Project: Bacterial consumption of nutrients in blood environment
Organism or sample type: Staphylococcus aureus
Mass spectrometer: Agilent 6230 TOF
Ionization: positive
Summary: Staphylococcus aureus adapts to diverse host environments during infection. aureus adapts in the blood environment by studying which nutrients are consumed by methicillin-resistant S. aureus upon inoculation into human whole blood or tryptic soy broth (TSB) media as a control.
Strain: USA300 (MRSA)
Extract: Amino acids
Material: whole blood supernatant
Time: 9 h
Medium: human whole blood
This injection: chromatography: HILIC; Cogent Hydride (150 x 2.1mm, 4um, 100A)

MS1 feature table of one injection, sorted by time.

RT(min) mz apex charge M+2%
2.46 371.000 9.8e3 - -
2.46 70.065 8.7e3 - -
2.46 284.120 6.6e3 - -
2.48 73.067 2.9e4 - -
2.48 256.268 1.7e4 - -
2.48 149.114 1.5e4 - -
2.48 145.098 1.4e4 - -
2.48 472.113 1.2e4 - -
2.48 187.047 1.1e4 - -
2.48 356.115 1.0e4 - -
2.48 501.378 7.9e3 - -
2.48 408.191 7.2e3 - -
2.48 337.127 7.1e3 - -
2.48 270.108 6.7e3 - -
2.49 258.112 3.0e4 - -
2.49 464.321 1.4e4 - -
2.49 497.211 9.3e3 - -
2.49 179.159 9.2e3 - -
2.49 488.364 8.6e3 - -
2.49 469.115 8.2e3 - -
2.49 519.345 7.7e3 - -
2.49 71.050 7.2e3 - -
2.49 467.337 6.6e3 - -
2.49 537.389 6.5e3 - -
2.49 490.316 6.5e3 - -
2.51 181.042 1.8e4 - -
2.51 416.049 1.2e4 - -
2.51 280.157 9.1e3 - -
2.51 339.209 7.5e3 - -
2.53 116.111 3.6e4 - -
2.53 116.069 3.1e4 - -
2.53 83.060 2.7e4 - -
2.53 185.095 2.2e4 - -
2.53 135.106 1.5e4 - -
2.53 222.104 1.1e4 - -
2.53 206.139 9.4e3 - -
2.53 471.213 7.5e3 - -
2.54 131.108 2.8e4 - -
2.54 598.288 1.1e4 - -
2.54 400.321 1.0e4 - -
2.54 462.216 1.0e4 - -
2.54 174.140 9.1e3 - -
2.54 293.180 7.1e3 - -
2.56 269.104 3.3e4 - -
2.56 597.292 3.1e4 1 -
2.56 342.334 1.2e4 - -
2.56 520.344 1.2e4 - -
2.56 718.352 1.0e4 - -
2.56 520.434 9.7e3 - -
2.56 244.194 9.5e3 - -
2.56 128.107 9.3e3 - -
2.56 619.273 8.7e3 - -
2.56 197.117 7.1e3 - -
2.58 384.351 3.1e4 - -
2.58 438.301 3.0e4 1 -
2.58 305.165 2.6e4 - -
2.58 130.090 2.6e4 - -
2.58 103.089 2.3e4 - -
2.58 496.307 1.8e4 - -
2.58 391.288 1.7e4 - -
2.58 284.297 1.6e4 - -
2.58 515.417 1.1e4 - -
2.58 173.125 9.9e3 - -
2.58 447.348 7.2e3 - -
2.59 199.182 2.7e4 - -
2.59 381.201 9.4e3 - -
2.59 90.088 8.1e3 - -
2.61 571.275 2.9e4 1 -
2.61 173.074 1.8e4 - -
2.61 593.262 1.3e4 - -
2.61 603.233 1.1e4 - -
2.61 300.207 1.1e4 - -
2.61 115.087 9.7e3 - -
2.61 460.312 8.4e3 - -
2.61 273.176 7.7e3 - -
2.61 260.171 7.2e3 - -
2.61 194.054 6.6e3 - -
2.63 200.102 3.0e4 - -
2.63 162.144 2.5e4 - -
2.63 226.121 2.1e4 - -
2.63 123.095 1.6e4 - -
2.63 202.087 1.6e4 - -
2.63 540.229 9.5e3 - -
2.63 539.341 8.3e3 - -
2.63 413.325 8.2e3 - -
2.63 259.187 7.5e3 - -
2.63 753.380 6.8e3 - -
2.63 497.301 6.8e3 - -
2.64 230.117 1.8e4 - -
2.64 503.306 1.5e4 - -
2.64 340.346 1.1e4 - -
2.64 369.248 9.0e3 - -
2.64 230.174 8.0e3 - -
2.66 482.402 2.7e4 - -
2.66 226.181 1.3e4 - -
2.68 137.055 2.6e4 - -
2.68 183.083 2.2e4 - -
2.68 216.197 2.1e4 - -
2.68 213.120 1.1e4 - -
2.68 195.120 8.9e3 - -
2.69 228.200 2.1e4 - -
2.69 120.047 1.1e4 - -
2.71 300.268 1.6e4 - -
2.71 349.158 1.4e4 - -
2.71 245.119 1.1e4 - -
2.71 356.324 1.0e4 - -
2.71 472.201 6.8e3 - -
2.73 224.001 3.0e4 - -
2.73 523.052 2.1e4 - -
2.73 163.979 1.1e4 - -
2.73 225.096 1.1e4 - -
2.73 408.354 9.3e3 - -
2.73 476.319 9.1e3 - -
2.73 474.031 8.9e3 - -
2.74 376.056 2.9e4 - -
2.74 398.037 2.3e4 - -
2.74 773.080 2.1e4 - -
2.74 501.070 1.8e4 - -
2.74 189.034 1.8e4 - -
2.74 273.022 1.4e4 - -
2.74 253.037 1.3e4 - -
2.74 143.050 1.1e4 - -
2.74 496.014 1.0e4 - -
2.74 746.041 1.0e4 - -
2.74 369.252 9.2e3 - -
2.74 626.084 9.2e3 - -
2.74 775.076 6.7e3 - -
2.74 208.078 6.6e3 - -
2.76 149.117 1.4e4 - -
2.76 881.278 1.3e4 - -
2.76 468.389 1.0e4 - -
2.78 148.005 2.8e4 - -
2.78 458.383 1.2e4 - -
2.78 750.302 7.6e3 - -
2.78 882.340 6.9e3 - -
2.79 565.574 1.4e4 1 -
2.79 371.000 1.1e4 - -
2.79 392.981 1.0e4 - -
2.79 400.135 7.8e3 - -
2.79 459.323 7.2e3 - -
2.79 275.127 7.1e3 - -
2.79 470.109 7.1e3 - -
2.79 245.984 6.5e3 - -
2.81 74.060 3.1e4 - -
2.81 464.320 2.5e4 - -
2.81 770.156 1.1e4 - -
2.81 450.413 9.3e3 - -
2.81 408.346 8.6e3 - -
2.81 497.215 8.5e3 - -
2.83 314.306 1.4e4 - -
2.84 365.944 1.2e4 - -
2.84 268.109 1.0e4 - -
2.86 344.233 1.5e4 - -
2.86 483.310 1.4e4 - -
2.86 365.169 1.3e4 - -
2.86 173.125 1.1e4 - -
2.86 295.213 8.5e3 - -
2.88 438.381 3.1e4 1 -
2.88 349.169 1.9e4 - -
2.88 144.117 9.6e3 - -
2.88 325.324 7.8e3 - -
2.88 441.226 7.7e3 - -
2.89 393.214 1.1e4 - -
2.89 460.301 1.0e4 - -
2.89 200.072 9.5e3 - -
2.89 165.144 8.0e3 - -
2.91 279.163 1.8e4 - -
2.91 589.466 1.4e4 - -
2.91 280.265 1.4e4 - -
2.91 135.112 1.4e4 - -
2.91 213.130 9.9e3 - -
2.93 526.289 2.8e4 1 -
2.93 114.091 2.7e4 - -
2.93 588.474 2.7e4 - -
2.93 229.127 1.0e4 - -
2.93 666.689 1.0e4 - -
2.93 664.458 9.9e3 - -
2.93 528.414 9.3e3 - -
2.93 539.348 8.1e3 - -
2.93 660.313 7.3e3 - -
2.94 142.100 1.3e4 - -
2.94 575.417 1.1e4 - -
2.94 528.309 9.2e3 - -
2.94 339.207 8.6e3 - -
2.94 423.230 8.4e3 - -
2.94 753.380 6.9e3 - -
2.96 230.118 1.6e4 - -
2.96 218.156 1.6e4 - -
2.96 193.153 6.8e3 - -
2.96 231.124 6.8e3 - -
2.98 399.127 3.0e4 - -
2.98 540.324 1.3e4 - -
2.98 520.336 1.1e4 - -
2.98 539.343 8.5e3 - -
2.98 277.098 6.9e3 - -
2.98 475.320 6.5e3 - -
2.99 504.312 2.9e4 - -
2.99 164.088 2.1e4 - -
2.99 501.200 1.8e4 - -
2.99 524.278 1.3e4 - -
